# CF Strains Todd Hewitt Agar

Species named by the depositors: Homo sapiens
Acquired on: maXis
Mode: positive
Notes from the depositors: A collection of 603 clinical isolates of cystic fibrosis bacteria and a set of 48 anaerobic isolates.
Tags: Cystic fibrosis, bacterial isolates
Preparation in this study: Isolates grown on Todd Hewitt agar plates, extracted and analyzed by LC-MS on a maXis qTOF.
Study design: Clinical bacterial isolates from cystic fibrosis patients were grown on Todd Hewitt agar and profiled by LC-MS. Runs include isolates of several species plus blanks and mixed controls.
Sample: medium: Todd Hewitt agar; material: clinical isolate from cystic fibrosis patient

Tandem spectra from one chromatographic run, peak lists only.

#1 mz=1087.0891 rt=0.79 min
1047.406 53
925.079 49
924.006 50
923.143 48
923.090 49
923.013 336
922.140 140
922.010 999
921.846 48
921.101 69
775.236 67
722.652 65
698.552 61
693.135 64
584.201 60
451.207 63
288.034 61
204.043 61
188.068 42
166.088 309
147.114 51
120.077 132

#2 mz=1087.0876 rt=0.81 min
924.023 74
923.013 161
922.829 55
922.100 69
922.009 999
904.632 50
793.699 44
755.307 43
512.194 33
504.101 46
491.174 50
426.198 45
415.189 45
356.202 46
250.120 52
167.090 96
166.086 241
131.046 40

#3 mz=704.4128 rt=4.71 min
634.850 103
633.330 221
630.400 103
583.331 132
572.333 113
541.294 300
533.277 106
529.734 129
476.291 118
475.280 164
474.276 336
473.276 999
472.753 104
431.770 104
425.206 198
382.685 113
376.212 233
361.199 123
359.183 110
344.183 116
343.184 132
342.183 144
303.167 107
300.184 118
300.156 98
286.141 112
280.178 126
275.145 101
263.321 98
246.123 101
245.111 591
244.124 193
230.121 133
229.154 285
200.142 270
175.119 118

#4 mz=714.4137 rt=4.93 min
669.846 114
669.362 111
654.382 121
646.029 109
643.381 116
603.819 105
584.206 109
536.289 119
521.990 104
487.265 128
474.277 672
473.276 999
459.726 111
458.287 107
450.241 116
428.253 105
425.197 111
387.663 105
387.204 181
384.686 114
342.173 118
331.696 126
260.985 114
248.074 107
245.106 104
230.127 104
229.153 254
228.131 107
227.117 107
195.119 109
173.128 112
169.131 197
161.098 112
133.105 112
115.081 121
106.879 114

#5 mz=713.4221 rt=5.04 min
713.419 144
638.296 148
603.809 134
587.257 130
582.325 142
548.772 132
487.551 132
475.297 180
474.274 227
473.273 999
376.224 213
366.218 134
342.181 213
338.207 156
324.058 150
265.163 138
249.165 130
246.148 138
244.126 209
242.155 148
229.154 209
217.160 148
217.113 142
213.163 130
205.053 124
185.179 159
183.155 128
165.097 132
126.060 132
124.079 160
120.078 355
119.051 134
117.092 134
110.072 140
101.068 124
86.101 187

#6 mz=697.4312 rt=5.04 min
641.887 138
573.274 103
535.242 110
485.735 115
475.292 113
474.350 187
474.280 220
473.273 999
407.742 117
397.280 106
376.217 190
368.242 110
360.187 296
359.398 146
353.125 119
346.773 108
328.100 124
315.000 101
313.302 115
313.116 117
308.025 112
279.165 122
266.970 115
261.113 119
247.149 106
245.132 190
230.153 103
230.093 101
226.165 124
225.157 246
212.144 108
199.127 106
181.131 105
138.062 110
132.099 106
126.057 206

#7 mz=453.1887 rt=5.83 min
453.186 999
451.228 101
451.182 106
428.211 137
420.243 112
403.234 91
384.137 91
345.996 101
338.132 101
332.134 93
330.184 132
329.102 153
327.035 112
314.975 120
313.179 166
305.890 149
303.118 114
284.231 97
261.968 93
257.107 105
257.062 91
255.064 110
242.015 122
233.158 112
224.131 93
223.043 226
209.941 93
202.997 91
193.003 120
173.018 97
149.011 93
140.141 112
133.085 103
113.007 120
86.096 101
78.980 128

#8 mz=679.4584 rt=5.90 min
679.457 999
659.013 95
636.353 132
616.265 105
591.010 122
579.052 111
574.350 95
571.476 113
546.776 134
529.927 122
512.972 130
498.754 120
455.147 130
439.995 132
433.973 111
407.075 111
381.861 136
370.059 95
359.964 142
355.242 124
344.138 144
316.990 91
316.098 118
281.136 91
266.122 118
227.063 103
215.105 99
197.132 113
182.152 134
175.040 150
157.134 146
151.006 113
140.066 124
136.072 99
110.070 105
100.022 99

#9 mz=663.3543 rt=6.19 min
663.355 999
659.319 56
625.234 62
622.513 72
613.130 78
608.075 61
568.263 59
501.287 76
495.262 99
494.249 64
489.184 64
487.805 61
469.000 64
442.044 67
439.209 59
438.197 217
437.189 430
421.120 77
405.200 55
365.822 59
365.100 62
364.174 72
358.995 69
349.001 66
340.665 78
340.163 61
326.000 89
318.273 79
301.104 56
300.256 89
266.992 81
254.877 52
199.138 61
158.910 69
131.004 73
130.093 88

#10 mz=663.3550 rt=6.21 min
663.355 999
661.266 60
658.472 92
535.966 61
523.484 70
520.937 68
502.344 55
496.285 60
465.048 65
457.763 58
440.938 60
438.186 62
437.190 242
418.892 60
410.270 68
408.219 69
397.201 57
379.069 57
377.148 56
374.939 58
365.105 111
365.043 55
342.132 68
301.977 55
301.259 56
300.256 57
299.254 113
273.144 54
267.051 60
249.165 70
246.149 57
242.155 61
229.153 62
135.079 65
130.066 56
120.088 83

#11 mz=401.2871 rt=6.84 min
401.287 999
379.193 94
337.083 85
331.229 90
327.135 76
317.255 173
311.183 71
296.311 122
279.169 124
265.095 104
257.885 94
243.071 94
232.966 83
232.772 85
230.117 101
202.106 55
184.974 129
182.976 184
182.017 175
136.083 143
131.000 104
120.084 122
103.097 182
100.996 117

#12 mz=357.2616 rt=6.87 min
357.260 999
355.283 107
333.295 67
324.341 83
321.059 53
243.254 90
237.087 84
236.891 105
202.100 83
183.022 69
176.075 65
167.028 62
161.138 40
149.013 148
131.004 100
